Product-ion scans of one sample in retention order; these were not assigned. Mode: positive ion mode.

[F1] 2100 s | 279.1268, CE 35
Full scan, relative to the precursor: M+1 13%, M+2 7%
193.0458 | 83
201.1512 | 10
205.1135 | 16
207.0452 | 23
208.9284 | 11
221.1353 | 33
235.0150 | 100
252.9450 | 28
261.2335 | 26
262.9481 | 54

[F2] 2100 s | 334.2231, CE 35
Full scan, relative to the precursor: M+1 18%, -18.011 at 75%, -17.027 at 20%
101.1342 | 17
113.1199 | 23
175.0994 | 19
271.0472 | 36
288.1453 | 23
289.0555 | 69
293.1438 | 16
314.9302 | 22
316.1464 | 100
317.1593 | 17

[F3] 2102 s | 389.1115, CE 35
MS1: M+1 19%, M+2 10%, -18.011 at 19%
149.0441 | 12
166.8995 | 12
223.1492 | 8
296.9669 | 100
324.1976 | 6
325.1538 | 21
326.1103 | 19
343.0555 | 23
344.0927 | 14
371.3085 | 12

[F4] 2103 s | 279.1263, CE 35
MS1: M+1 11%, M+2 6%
193.1433 | 88
201.1024 | 10
205.0096 | 20
207.0665 | 26
209.0837 | 13
221.0393 | 53
235.1319 | 100
253.0126 | 38
261.1187 | 22
263.0725 | 62

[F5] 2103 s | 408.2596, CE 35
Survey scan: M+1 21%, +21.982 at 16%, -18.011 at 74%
137.1618 | 8
257.8931 | 6
278.2433 | 8
281.1806 | 6
310.7380 | 6
345.0507 | 29
362.7973 | 25
367.0455 | 27
385.0580 | 6
390.4263 | 100

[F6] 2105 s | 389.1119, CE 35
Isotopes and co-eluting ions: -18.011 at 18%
149.1335 | 16
228.8141 | 5
283.1259 | 7
296.9728 | 100
307.1347 | 8
325.0456 | 34
326.1552 | 19
342.7936 | 15
343.9321 | 12
371.0069 | 52

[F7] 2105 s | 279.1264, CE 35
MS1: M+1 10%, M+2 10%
193.0162 | 98
201.0620 | 17
204.9205 | 15
207.1186 | 22
209.0571 | 19
221.0791 | 47
235.0623 | 100
252.9485 | 28
261.1758 | 23
263.0714 | 50

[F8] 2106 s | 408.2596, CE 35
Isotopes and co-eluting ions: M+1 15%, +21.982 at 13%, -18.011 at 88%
140.9425 | 14
157.1133 | 17
226.9469 | 11
334.3613 | 11
344.9681 | 100
350.1693 | 17
361.9009 | 20
362.8929 | 52
367.0681 | 59
389.9160 | 49

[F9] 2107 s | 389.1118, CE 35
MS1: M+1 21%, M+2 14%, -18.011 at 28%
149.0485 | 21
166.9521 | 10
283.1105 | 8
296.9866 | 100
325.1130 | 31
325.8969 | 12
342.9416 | 17
344.1998 | 9
353.2630 | 7
371.1092 | 25

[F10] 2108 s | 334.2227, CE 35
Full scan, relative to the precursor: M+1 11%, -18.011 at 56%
96.9759 | 21
113.0981 | 100
123.1391 | 19
213.0359 | 20
270.8953 | 56
288.2394 | 29
289.0154 | 87
292.9437 | 27
316.0986 | 64
317.0820 | 23

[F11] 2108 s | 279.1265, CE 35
193.1514 | 74
205.0114 | 15
207.1371 | 21
209.1020 | 12
221.0863 | 32
235.0215 | 100
243.2873 | 10
253.0441 | 24
261.1112 | 24
263.0018 | 47

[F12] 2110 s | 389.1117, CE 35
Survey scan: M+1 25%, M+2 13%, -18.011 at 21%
149.0817 | 8
166.9937 | 8
297.0198 | 100
324.9816 | 19
326.1244 | 11
342.9196 | 10
343.8705 | 6
353.0903 | 6
370.2480 | 6
371.2415 | 37

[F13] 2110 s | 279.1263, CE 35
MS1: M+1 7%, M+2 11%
193.0004 | 71
201.1759 | 14
204.9301 | 21
207.0739 | 23
209.1282 | 12
221.0846 | 38
235.0331 | 100
253.0536 | 28
261.1790 | 26
263.0798 | 46

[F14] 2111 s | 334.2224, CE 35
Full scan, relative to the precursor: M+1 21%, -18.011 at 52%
111.0733 | 31
113.0043 | 38
153.1264 | 17
171.0676 | 14
215.1047 | 15
260.1721 | 24
270.8088 | 49
288.7286 | 74
289.3332 | 29
316.1572 | 100

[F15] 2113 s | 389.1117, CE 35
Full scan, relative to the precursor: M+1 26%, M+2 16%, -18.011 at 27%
149.0737 | 14
166.9267 | 11
223.1699 | 8
297.0617 | 100
325.0999 | 18
326.1361 | 9
343.2314 | 9
348.0228 | 9
370.6919 | 29
371.3301 | 25

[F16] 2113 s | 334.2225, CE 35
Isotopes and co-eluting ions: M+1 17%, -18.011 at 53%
113.1008 | 61
253.1307 | 17
254.9917 | 19
269.9378 | 23
270.8484 | 22
288.1219 | 23
289.0358 | 77
298.1649 | 17
316.0884 | 100
316.9953 | 19

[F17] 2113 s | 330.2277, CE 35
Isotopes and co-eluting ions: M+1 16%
167.1795 | 20
224.9744 | 12
226.8837 | 14
249.0153 | 9
267.2887 | 100
270.2468 | 16
285.2264 | 92
288.8347 | 22
312.1277 | 93
313.1700 | 15

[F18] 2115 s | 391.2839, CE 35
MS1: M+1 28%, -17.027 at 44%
149.0298 | 100
167.1034 | 20
259.7985 | 6
278.8721 | 43
296.9895 | 2
299.0883 | 9
328.0873 | 4
346.0033 | 4
372.6591 | 3
373.2798 | 8

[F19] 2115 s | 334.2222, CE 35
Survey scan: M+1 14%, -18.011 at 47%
113.1199 | 55
123.1351 | 27
212.9911 | 19
215.1932 | 21
234.9393 | 25
287.7002 | 18
289.1433 | 80
316.0817 | 100
317.1250 | 31
318.2991 | 19

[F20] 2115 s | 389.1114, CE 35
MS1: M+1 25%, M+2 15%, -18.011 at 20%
149.1418 | 9
223.1043 | 5
296.9578 | 100
308.3816 | 5
324.8762 | 15
326.0199 | 13
343.0364 | 20
344.2435 | 9
370.2716 | 6
371.2248 | 27

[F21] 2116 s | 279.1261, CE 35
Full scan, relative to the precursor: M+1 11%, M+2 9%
193.0399 | 70
201.1556 | 10
207.1035 | 21
208.9808 | 16
221.0331 | 39
235.1174 | 100
237.0839 | 11
253.1260 | 26
261.2491 | 25
262.9771 | 51

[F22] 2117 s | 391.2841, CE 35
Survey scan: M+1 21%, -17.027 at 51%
148.9813 | 100
167.0296 | 23
259.7349 | 10
279.0150 | 27
299.0426 | 11
310.0530 | 4
345.1667 | 4
345.9830 | 3
355.1013 | 3
372.9134 | 7

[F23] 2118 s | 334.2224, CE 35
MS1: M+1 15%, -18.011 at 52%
111.1350 | 21
112.9861 | 59
253.0884 | 20
259.8833 | 14
270.8426 | 33
274.1120 | 12
288.7336 | 100
293.1219 | 30
315.9106 | 44
316.9720 | 28

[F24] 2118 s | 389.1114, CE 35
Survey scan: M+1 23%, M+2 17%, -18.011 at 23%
149.1761 | 27
284.9828 | 6
297.0097 | 100
325.0648 | 30
326.0521 | 13
343.1378 | 22
344.2205 | 12
370.2701 | 12
371.1291 | 34
372.2918 | 8

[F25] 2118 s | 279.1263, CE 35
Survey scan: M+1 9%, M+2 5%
193.0662 | 89
201.0128 | 15
204.8094 | 13
207.1242 | 15
209.0509 | 12
220.9604 | 45
235.0238 | 100
252.9058 | 25
261.2484 | 22
262.9089 | 49

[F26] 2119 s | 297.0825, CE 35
251.1478 | 2
254.9641 | 2
278.2404 | 2
279.2243 | 7
281.0460 | 100
282.0831 | 14

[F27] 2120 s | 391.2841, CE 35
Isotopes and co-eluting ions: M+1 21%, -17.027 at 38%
149.0587 | 100
167.0989 | 27
278.9685 | 36
296.9895 | 4
297.7442 | 2
299.0880 | 13
310.3093 | 2
326.1963 | 2
345.6677 | 5
373.2354 | 13

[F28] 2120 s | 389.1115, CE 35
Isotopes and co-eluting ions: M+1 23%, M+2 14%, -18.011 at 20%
149.0121 | 10
166.9697 | 17
222.9917 | 7
296.9888 | 100
324.9181 | 28
326.1401 | 21
343.0805 | 22
344.0930 | 8
370.7802 | 35
371.4022 | 9

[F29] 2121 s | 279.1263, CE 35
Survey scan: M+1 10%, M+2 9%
193.0548 | 84
201.1343 | 13
205.0556 | 16
207.2097 | 20
209.1057 | 10
221.0612 | 59
235.0499 | 100
253.0862 | 24
261.2360 | 25
263.0954 | 68

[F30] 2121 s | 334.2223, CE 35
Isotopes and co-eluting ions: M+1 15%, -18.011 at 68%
113.0945 | 48
153.0181 | 17
156.9166 | 15
214.7818 | 23
271.0797 | 71
288.8485 | 84
293.0189 | 36
316.0533 | 100
316.9326 | 28
322.0569 | 14

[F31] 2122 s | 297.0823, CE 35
251.0920 | 1
254.9815 | 1
279.2210 | 6
281.0634 | 100
282.0866 | 12

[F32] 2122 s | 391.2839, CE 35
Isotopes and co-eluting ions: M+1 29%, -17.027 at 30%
149.0609 | 100
167.0625 | 26
225.1192 | 3
278.9250 | 41
296.9406 | 4
299.0100 | 15
328.0525 | 5
346.0584 | 6
350.0375 | 8
373.1698 | 16

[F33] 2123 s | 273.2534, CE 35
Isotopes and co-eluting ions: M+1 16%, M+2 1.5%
215.1316 | 1
228.2043 | 100
255.0132 | 9

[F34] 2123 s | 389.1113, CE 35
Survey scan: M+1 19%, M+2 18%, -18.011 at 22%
149.0748 | 12
167.0761 | 11
296.8901 | 100
306.9231 | 12
325.1361 | 22
326.1101 | 11
342.9536 | 21
344.0751 | 10
370.6796 | 27
371.3618 | 31

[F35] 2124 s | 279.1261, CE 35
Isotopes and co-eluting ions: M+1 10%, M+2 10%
193.0531 | 73
204.9568 | 18
207.1082 | 22
209.0910 | 12
220.9801 | 46
235.0812 | 100
243.2702 | 12
253.0090 | 27
261.1216 | 31
262.9936 | 58

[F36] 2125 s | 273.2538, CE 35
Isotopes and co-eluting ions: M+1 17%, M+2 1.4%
196.2436 | 1
228.1635 | 100
229.2372 | 3
254.0898 | 1
255.1025 | 3

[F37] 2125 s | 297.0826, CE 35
279.2285 | 7
281.0609 | 100

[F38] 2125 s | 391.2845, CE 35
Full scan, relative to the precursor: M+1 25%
149.1347 | 100
167.0029 | 21
260.1010 | 13
260.9248 | 5
279.0834 | 48
296.9945 | 5
298.9134 | 16
345.9010 | 5
355.1561 | 4
373.1540 | 9

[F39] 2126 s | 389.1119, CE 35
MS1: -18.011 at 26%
149.1841 | 12
281.2823 | 6
285.3244 | 7
296.9918 | 100
325.1889 | 22
326.0047 | 9
343.0261 | 10
344.1814 | 9
353.0074 | 7
371.2211 | 38

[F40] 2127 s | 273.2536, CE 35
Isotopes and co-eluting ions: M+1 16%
228.1825 | 100
229.2756 | 2
255.0576 | 2

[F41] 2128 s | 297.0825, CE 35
279.1198 | 6
281.1102 | 100

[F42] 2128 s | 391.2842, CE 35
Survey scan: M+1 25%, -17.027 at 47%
149.0308 | 100
166.9879 | 22
259.7448 | 4
279.0805 | 31
298.9865 | 13
328.0250 | 6
345.9669 | 4
355.3889 | 4
373.0872 | 10
374.2548 | 2

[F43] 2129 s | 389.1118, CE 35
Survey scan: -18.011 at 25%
149.1024 | 17
166.8737 | 10
281.1783 | 5
297.0507 | 100
325.1386 | 14
326.1428 | 13
343.2808 | 6
344.0725 | 7
370.9889 | 34
372.2638 | 5

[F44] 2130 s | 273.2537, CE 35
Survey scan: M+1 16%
228.2165 | 100
229.2635 | 2
255.1647 | 2

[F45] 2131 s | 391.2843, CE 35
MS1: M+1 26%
149.0959 | 100
167.0531 | 21
259.9635 | 9
260.8047 | 11
279.0955 | 33
298.9530 | 11
331.0420 | 4
345.1612 | 3
355.1787 | 4
373.2499 | 9

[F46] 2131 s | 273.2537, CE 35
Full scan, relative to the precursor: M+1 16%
196.1549 | 11
228.1695 | 17
229.2002 | 100
233.1409 | 2
253.8639 | 2
256.2207 | 5
257.1870 | 3

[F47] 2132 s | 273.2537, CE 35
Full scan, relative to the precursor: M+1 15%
228.1485 | 100
255.1602 | 2

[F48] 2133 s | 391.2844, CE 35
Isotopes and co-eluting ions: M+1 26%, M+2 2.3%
149.1242 | 100
167.0224 | 28
260.1985 | 14
260.9126 | 7
279.0563 | 40
296.9289 | 4
299.1314 | 13
346.0105 | 4
373.0891 | 16
374.0105 | 5

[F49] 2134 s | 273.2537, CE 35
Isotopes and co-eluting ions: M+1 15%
196.1707 | 10
211.2219 | 3
229.2329 | 100
233.0137 | 2
239.1646 | 1
253.2750 | 1
256.0773 | 5
256.9802 | 5
259.8659 | 1

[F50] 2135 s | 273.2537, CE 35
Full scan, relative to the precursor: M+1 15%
228.1645 | 100
255.0677 | 2

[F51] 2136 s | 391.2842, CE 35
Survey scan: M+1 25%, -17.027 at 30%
149.0031 | 100
167.0980 | 22
261.1316 | 2
279.0104 | 34
296.8584 | 4
298.9552 | 8
327.8720 | 6
331.2274 | 2
333.1512 | 2
373.1223 | 12

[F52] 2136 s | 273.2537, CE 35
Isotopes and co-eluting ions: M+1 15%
196.1143 | 9
228.2745 | 27
229.2535 | 100
233.1522 | 2
252.8353 | 2
256.1896 | 5
257.0871 | 4

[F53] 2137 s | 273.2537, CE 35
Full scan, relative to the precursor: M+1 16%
228.1957 | 100
255.1584 | 1

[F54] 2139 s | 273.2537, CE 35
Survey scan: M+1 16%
196.1989 | 10
228.1570 | 20
229.2525 | 100
256.3003 | 4
256.9802 | 2

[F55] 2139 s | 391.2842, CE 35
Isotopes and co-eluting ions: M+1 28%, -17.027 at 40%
149.1463 | 100
166.9763 | 18
260.1465 | 7
260.9030 | 10
279.1714 | 23
298.9131 | 14
328.3113 | 4
331.2875 | 3
346.2041 | 3
373.0791 | 13

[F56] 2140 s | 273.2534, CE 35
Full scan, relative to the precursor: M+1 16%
228.1815 | 100
255.1757 | 1

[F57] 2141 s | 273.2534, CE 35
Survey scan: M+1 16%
196.1089 | 14
212.1539 | 2
228.2305 | 19
229.2086 | 100
229.9115 | 1
232.7796 | 2
253.1134 | 1
256.0103 | 3
257.1790 | 4

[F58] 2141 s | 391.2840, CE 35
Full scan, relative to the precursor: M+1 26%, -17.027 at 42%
149.0825 | 100
167.1532 | 22
261.2382 | 3
278.9737 | 47
296.9138 | 2
299.1725 | 8
327.0551 | 4
328.0459 | 5
373.0915 | 16
374.2579 | 2

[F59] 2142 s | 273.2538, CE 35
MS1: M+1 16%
228.1865 | 100
255.1512 | 2

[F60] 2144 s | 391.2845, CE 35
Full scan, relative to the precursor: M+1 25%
149.0213 | 100
167.0420 | 22
278.3206 | 8
279.0118 | 32
298.1731 | 6
299.1411 | 12
328.0822 | 5
345.7594 | 4
370.2073 | 3
373.2978 | 15

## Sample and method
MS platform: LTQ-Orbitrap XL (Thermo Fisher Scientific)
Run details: a blank or control run
Title: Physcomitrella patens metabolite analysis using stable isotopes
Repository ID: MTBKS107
